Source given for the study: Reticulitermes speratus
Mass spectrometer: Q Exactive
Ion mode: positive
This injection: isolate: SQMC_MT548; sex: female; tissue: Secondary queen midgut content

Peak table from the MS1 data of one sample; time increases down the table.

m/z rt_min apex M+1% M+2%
485.303 28.31 2.3e4 - -
673.528 28.34 9.9e4 41 -
398.399 28.34 9.8e4 31 -
381.373 28.34 7.7e4 36 -
513.843 28.34 3.1e4 - -
283.225 28.34 2.9e4 - -
304.307 28.37 3.3e4 - -
348.922 28.37 3.0e4 - -
515.179 28.37 2.9e4 - -
223.988 28.37 2.2e4 - -
694.460 28.40 3.6e4 - -
318.153 28.40 3.0e4 - -
533.842 28.43 3.4e4 - -
833.241 28.43 2.4e4 - -
421.329 28.46 2.5e4 - -
437.303 28.46 2.4e4 - -
681.253 28.48 2.9e4 - -
304.301 28.51 2.5e4 - -
249.206 28.51 2.5e4 - -
316.002 28.58 5.6e4 - -
323.957 28.58 2.6e4 - -
392.994 28.61 2.8e4 - -
658.511 28.61 2.7e4 - -
761.221 28.63 2.7e4 - -
448.350 28.63 2.4e4 - -
285.154 28.66 2.3e4 - -
431.238 28.69 2.6e4 - -
295.150 28.69 2.5e4 - -
361.913 28.69 2.4e4 - -
670.242 28.78 3.3e4 - -
276.121 28.78 2.4e4 - -
571.905 28.80 2.4e4 - -
515.179 28.88 2.4e4 - -
615.486 28.91 4.3e4 - -
293.884 28.94 3.1e4 - -
383.331 28.97 5.4e4 - -
671.407 28.97 3.5e4 - -
452.322 28.97 2.6e4 - -
384.335 28.97 2.4e4 - -
330.008 28.97 2.3e4 - -
